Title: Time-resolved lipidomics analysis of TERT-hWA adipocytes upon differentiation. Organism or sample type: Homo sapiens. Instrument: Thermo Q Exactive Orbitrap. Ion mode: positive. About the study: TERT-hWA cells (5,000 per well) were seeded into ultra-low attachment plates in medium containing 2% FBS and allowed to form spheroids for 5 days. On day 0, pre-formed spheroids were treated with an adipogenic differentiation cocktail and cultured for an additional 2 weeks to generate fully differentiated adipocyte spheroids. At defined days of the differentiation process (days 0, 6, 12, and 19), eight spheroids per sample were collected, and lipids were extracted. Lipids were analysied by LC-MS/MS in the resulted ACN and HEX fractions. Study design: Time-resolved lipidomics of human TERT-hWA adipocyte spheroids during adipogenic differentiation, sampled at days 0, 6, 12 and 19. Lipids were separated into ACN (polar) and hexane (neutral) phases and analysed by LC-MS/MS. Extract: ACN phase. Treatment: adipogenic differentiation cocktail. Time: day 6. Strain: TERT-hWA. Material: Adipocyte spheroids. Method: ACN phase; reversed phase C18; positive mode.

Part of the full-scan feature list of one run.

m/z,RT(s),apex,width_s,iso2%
268.155,295,3.5e4,112,-
788.610,297,1.4e5,11,-
791.560,297,1.2e5,8,-
292.212,297,3.3e4,30,-
519.377,300,9.6e4,11,-
399.251,300,5.1e4,102,-
388.255,300,3.1e4,144,-
504.368,303,1.0e5,11,-
480.353,303,6.1e4,393,-
429.406,305,1.4e5,104,-
356.279,305,9.9e4,150,-
340.394,308,1.2e5,27,-
640.834,308,8.3e4,404,-
927.503,308,6.2e4,38,-
377.269,308,6.1e4,91,-
606.787,308,3.0e4,16,-
309.283,308,3.0e4,48,-
285.131,311,2.9e4,54,-
911.528,314,3.7e4,32,-
906.574,314,3.6e4,30,-
317.305,316,1.2e5,72,-
466.329,316,8.9e4,11,-
300.181,316,4.7e4,131,-
834.765,316,3.3e4,51,-
612.505,319,1.3e5,11,-
362.363,319,9.1e4,105,-
470.812,319,3.7e4,273,-
339.288,319,3.6e4,40,-
322.295,319,3.4e4,86,-
688.763,319,3.0e4,24,-
358.854,322,1.4e5,499,-
708.821,322,6.7e4,362,-
444.323,322,5.1e4,67,-
379.282,322,4.1e4,65,-
330.228,322,3.4e4,27,-
568.479,324,1.1e5,11,-
310.223,324,4.1e4,124,-
290.160,324,2.9e4,22,-
744.517,327,3.9e4,22,-
295.227,327,3.8e4,65,-
672.526,327,3.1e4,13,-
536.166,330,5.2e4,161,-
310.311,330,5.0e4,24,-
484.801,330,4.7e4,441,-
413.304,330,3.5e4,57,-
328.321,332,1.3e5,24,-
524.452,332,1.3e5,16,-
360.851,332,5.4e4,420,-
406.352,332,5.0e4,110,-
392.266,332,4.1e4,16,-
486.797,332,3.3e4,27,-
819.518,335,4.6e4,41,-
492.885,335,4.3e4,294,-
260.149,335,3.1e4,89,-
480.426,338,1.2e5,13,-
427.245,338,3.7e4,84,-
375.347,338,3.1e4,13,-
458.473,338,3.1e4,16,-
295.152,338,3.1e4,35,-
391.258,340,1.3e5,57,-
436.318,340,9.9e4,59,-
391.264,340,9.3e4,65,-
413.244,340,6.0e4,81,-
473.322,340,5.8e4,89,-
798.592,340,5.3e4,24,-
261.149,340,5.0e4,41,-
391.319,340,5.0e4,62,-
391.251,340,4.7e4,62,-
436.383,340,4.4e4,30,-
538.800,340,3.9e4,43,-
294.264,340,3.7e4,214,-
317.886,340,3.7e4,137,-
280.212,340,3.5e4,353,-
762.821,340,3.1e4,16,-
546.408,343,1.1e5,56,-
478.353,343,7.4e4,73,-
524.395,343,5.5e4,38,-
359.254,343,5.5e4,492,-
481.255,343,4.9e4,46,-
413.290,343,4.7e4,54,-
362.327,343,4.6e4,94,-
507.369,343,4.0e4,43,-
306.191,343,3.6e4,43,-
252.181,343,3.6e4,148,-
252.997,343,2.7e4,16,-
436.400,346,1.0e5,27,-
630.805,346,7.2e4,305,-
557.446,346,4.3e4,322,-
385.873,346,4.0e4,249,-
464.394,346,3.5e4,57,-
325.162,346,3.0e4,19,-
546.343,349,1.2e5,51,-
444.405,349,1.1e5,19,-
405.300,349,7.0e4,65,-
458.420,349,6.0e4,16,-
872.565,349,5.0e4,35,-
592.403,349,4.9e4,46,-
752.791,349,4.5e4,267,-
364.306,349,4.3e4,16,-
340.931,349,4.0e4,265,-
606.788,349,3.7e4,166,-
604.790,349,3.7e4,246,-
350.822,349,3.6e4,46,-
406.244,349,3.5e4,161,-
276.181,349,3.4e4,99,-
688.762,349,3.3e4,24,-
258.170,349,3.2e4,30,-
461.364,351,1.3e5,16,-
472.436,351,9.7e4,19,-
301.900,351,5.7e4,297,-
564.815,351,4.3e4,78,-
442.827,351,3.1e4,38,-
426.842,354,1.2e5,473,-
420.369,354,1.1e5,67,-
860.668,354,8.3e4,11,-
478.410,354,6.5e4,51,-
646.460,354,4.0e4,16,-
307.857,354,3.5e4,270,-
631.809,354,2.8e4,22,-
401.342,357,8.3e4,11,-
427.282,357,5.8e4,67,-
428.839,357,4.6e4,459,-
547.411,357,4.4e4,43,-
1132.622,357,4.3e4,11,-
472.488,357,3.4e4,19,-
399.251,357,3.0e4,22,-
462.147,357,3.0e4,13,-
265.180,357,2.9e4,22,-
381.341,357,2.8e4,30,-
871.562,360,6.5e4,46,-
1103.623,360,5.0e4,11,-
832.579,360,4.0e4,37,-
283.152,360,3.4e4,40,-
561.427,362,8.4e4,51,-
518.376,362,7.4e4,54,-
583.296,362,5.5e4,54,-
702.537,362,3.5e4,96,-
294.866,362,3.0e4,35,-
504.322,362,2.7e4,24,-
453.861,362,2.6e4,16,-
532.392,365,9.4e4,54,-
371.101,365,5.2e4,65,-
766.779,365,4.3e4,185,-
566.176,365,3.4e4,13,-
283.175,365,2.8e4,30,-
519.360,367,1.4e5,54,-
552.789,367,4.5e4,168,-
576.845,367,3.5e4,32,-
421.889,367,2.9e4,22,-
490.345,370,1.2e5,51,-
728.589,370,6.8e4,11,-
536.803,370,4.2e4,369,-
762.821,370,4.1e4,166,-
522.311,373,9.1e4,48,-
886.769,373,3.2e4,51,-
272.945,373,2.7e4,19,-
967.591,376,1.2e5,19,-
276.879,376,4.2e4,374,-
317.886,376,4.0e4,219,-
259.205,376,3.2e4,40,-
418.810,376,3.1e4,115,-
430.841,376,2.9e4,75,-
990.667,378,5.5e4,16,-
323.146,378,2.9e4,21,-
902.753,378,2.7e4,19,-
482.324,381,3.5e4,40,-
831.575,384,5.6e4,56,-
698.792,384,5.4e4,385,-
746.534,384,4.3e4,37,-
294.192,384,3.7e4,91,-
536.453,384,3.0e4,16,-
376.342,386,4.0e4,62,-
748.548,386,3.5e4,11,-
281.165,386,3.0e4,24,-
328.248,389,3.3e4,62,-
531.311,392,1.5e5,11,-
504.859,392,1.3e5,418,-
494.830,392,1.1e5,451,-
462.147,392,3.6e4,48,-
562.818,394,8.7e4,313,-
596.510,394,7.8e4,11,-
844.794,394,3.1e4,59,-
298.347,394,2.5e4,21,-
470.364,397,1.3e5,45,-
604.450,397,1.3e5,11,-
425.306,397,1.3e5,40,-
450.337,397,8.9e4,11,-
253.216,397,3.4e4,62,-
756.750,397,2.4e4,21,-
486.798,400,3.1e4,24,-
352.103,400,3.0e4,61,-
326.254,400,2.9e4,32,-
323.191,400,2.6e4,27,-
408.261,400,2.4e4,19,-
326.342,402,1.1e5,48,-
548.829,402,7.8e4,370,-
552.484,402,7.3e4,21,-
772.549,402,4.7e4,40,-
674.774,402,2.9e4,32,-
284.222,402,2.8e4,16,-
